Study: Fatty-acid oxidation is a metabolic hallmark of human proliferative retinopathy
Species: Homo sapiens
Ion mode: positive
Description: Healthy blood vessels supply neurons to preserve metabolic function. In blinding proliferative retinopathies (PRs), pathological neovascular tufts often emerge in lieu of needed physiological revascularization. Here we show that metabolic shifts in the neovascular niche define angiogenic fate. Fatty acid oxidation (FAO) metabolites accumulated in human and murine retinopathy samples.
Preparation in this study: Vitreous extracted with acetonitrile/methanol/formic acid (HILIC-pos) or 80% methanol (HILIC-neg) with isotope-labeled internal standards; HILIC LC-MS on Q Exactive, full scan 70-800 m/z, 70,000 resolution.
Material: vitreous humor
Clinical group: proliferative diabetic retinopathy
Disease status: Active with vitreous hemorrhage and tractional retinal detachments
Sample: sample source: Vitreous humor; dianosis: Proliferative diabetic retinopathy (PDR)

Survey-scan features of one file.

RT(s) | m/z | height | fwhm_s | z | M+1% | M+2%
503 | 90.055 | 2.8e6 | 4 | 1 | 3 | -
504 | 158.027 | 2.8e6 | 4 | - | - | -
504 | 170.032 | 7.8e6 | 7 | - | - | -
505 | 104.107 | 1.3e8 | 3 | 1 | 0 | -
505 | 136.048 | 1.4e7 | 3 | - | - | -
505 | 159.076 | 3.5e6 | 5 | 1 | 6 | -
505 | 176.103 | 3.1e6 | 5 | 1 | 6 | -
505 | 104.107 | 1.3e8 | 4 | 1 | 0 | -
505 | 105.110 | 7.7e6 | 4 | 1 | 2 | -
505 | 133.080 | 2.7e6 | 2 | - | - | -
506 | 160.097 | 5.1e6 | 2 | - | - | -
507 | 104.107 | 7.9e7 | 2 | - | - | -
507 | 198.185 | 3.2e6 | 5 | - | - | -
508 | 276.144 | 2.2e6 | 4 | 1 | 13 | -
509 | 218.138 | 2.4e7 | 4 | 1 | 11 | 1
509 | 198.053 | 7.4e6 | 5 | 1 | 7 | 7
509 | 182.079 | 6.9e6 | 5 | 1 | 6 | 1
509 | 160.133 | 4.6e6 | 2 | - | - | -
509 | 158.027 | 2.8e6 | 4 | - | - | -
510 | 160.097 | 3.5e7 | 4 | 1 | 0 | 1
510 | 161.100 | 2.5e6 | 4 | 1 | 3 | -
510 | 74.096 | 4.1e6 | 7 | - | - | -
510 | 186.981 | 2.1e6 | 5 | - | - | -
512 | 139.988 | 3.3e6 | 2 | 1 | 4 | 39
512 | 158.027 | 2.8e6 | 4 | - | - | -
512 | 161.136 | 2.5e6 | 3 | 1 | 4 | -
512 | 140.996 | 2.0e6 | 9 | 1 | 4 | 40
513 | 160.133 | 2.9e7 | 3 | 1 | 0 | -
513 | 184.985 | 6.5e6 | 10 | 1 | 6 | 39
513 | 139.988 | 3.4e6 | 11 | 1 | 3 | 37
513 | 143.959 | 2.5e6 | 3 | 1 | 3 | 39
515 | 198.185 | 3.1e6 | 12 | - | - | -
515 | 143.959 | 2.3e6 | 5 | - | - | -
517 | 158.027 | 2.8e6 | 4 | - | - | -
517 | 74.096 | 3.9e6 | 5 | - | - | -
519 | 151.035 | 6.1e7 | 2 | - | - | -
519 | 94.045 | 5.0e6 | 2 | - | - | -
519 | 129.066 | 2.3e6 | 2 | - | - | -
519 | 128.019 | 1.3e7 | 3 | 1 | 3 | 16
520 | 241.999 | 5.0e6 | 4 | 1 | 3 | 28
520 | 123.040 | 4.3e6 | 4 | 1 | 10 | 14
520 | 112.006 | 3.8e6 | 4 | 1 | 3 | 1
520 | 192.062 | 2.7e6 | 6 | 1 | 6 | 13
520 | 151.035 | 7.9e7 | 4 | 1 | 13 | 15
520 | 129.066 | 2.3e7 | 4 | 1 | 3 | -
520 | 128.019 | 1.4e7 | 4 | 1 | 3 | 15
520 | 265.015 | 8.5e6 | 4 | 1 | 22 | 27
520 | 94.045 | 6.4e6 | 4 | 1 | 1 | -
520 | 82.537 | 3.6e6 | 4 | - | - | -
520 | 223.989 | 2.8e6 | 4 | 1 | 4 | 23
520 | 158.027 | 2.8e6 | 3 | - | - | -
520 | 169.046 | 2.5e6 | 6 | 1 | 5 | 15
521 | 110.009 | 2.7e7 | 6 | 1 | 13 | 16
521 | 144.102 | 2.4e6 | 5 | 1 | 7 | -
522 | 130.086 | 4.0e6 | 2 | - | - | -
522 | 129.066 | 2.3e7 | 3 | 1 | 5 | -
522 | 74.096 | 3.7e6 | 3 | - | - | -
523 | 130.086 | 9.4e6 | 2 | 1 | 7 | -
523 | 152.037 | 5.3e6 | 7 | - | - | -
523 | 152.038 | 2.1e6 | 3 | - | - | -
524 | 130.086 | 1.0e7 | 3 | 1 | 6 | -
524 | 74.096 | 3.9e6 | 5 | - | - | -
525 | 167.013 | 4.9e6 | 2 | - | - | -
526 | 125.986 | 3.0e7 | 2 | - | - | -
526 | 84.960 | 6.7e6 | 2 | - | - | -
526 | 143.997 | 2.8e6 | 2 | - | - | -
526 | 158.027 | 3.1e6 | 10 | - | - | -
526 | 90.526 | 2.5e6 | 2 | - | - | -
527 | 84.960 | 1.5e7 | 2 | 1 | 1 | -
527 | 102.034 | 2.9e6 | 2 | - | - | -
528 | 74.096 | 3.9e6 | 5 | - | - | -
528 | 232.928 | 2.4e6 | 6 | - | - | -
528 | 125.986 | 7.4e7 | 4 | 1 | 3 | 1
528 | 167.013 | 4.0e7 | 7 | 1 | 6 | 1
528 | 84.960 | 1.6e7 | 5 | 1 | 1 | 1
528 | 255.944 | 8.8e6 | 6 | 1 | 6 | 1
528 | 214.917 | 7.8e6 | 6 | 1 | 3 | 1
528 | 143.997 | 6.6e6 | 4 | 1 | 3 | 1
528 | 102.034 | 3.6e6 | 6 | - | - | -
528 | 296.970 | 1.9e6 | 6 | 1 | 10 | -
529 | 204.123 | 2.6e8 | 5 | 1 | 10 | 1
529 | 90.526 | 3.5e6 | 7 | - | - | -
529 | 273.954 | 1.9e6 | 6 | 1 | 6 | -
531 | 84.960 | 1.2e7 | 4 | - | - | -
532 | 74.096 | 4.0e6 | 5 | - | - | -
534 | 146.117 | 5.3e6 | 2 | - | - | -
535 | 146.117 | 1.0e7 | 4 | 1 | 8 | -
536 | 141.066 | 7.6e6 | 2 | - | - | -
536 | 74.096 | 3.9e6 | 3 | - | - | -
536 | 198.185 | 3.3e6 | 41 | - | - | -
536 | 138.055 | 2.8e6 | 2 | - | - | -
537 | 118.086 | 2.4e6 | 3 | - | - | -
537 | 141.066 | 1.6e7 | 3 | 1 | 6 | -
537 | 138.055 | 5.6e6 | 3 | 1 | 7 | -
538 | 158.027 | 3.1e6 | 14 | - | - | -
538 | 246.171 | 2.3e6 | 8 | 1 | 13 | -
539 | 184.094 | 2.4e6 | 5 | 1 | 8 | -
539 | 118.086 | 7.0e6 | 2 | - | - | -
540 | 162.112 | 4.3e8 | 5 | 1 | 0 | 1
540 | 163.115 | 3.3e7 | 4 | 1 | 2 | 1
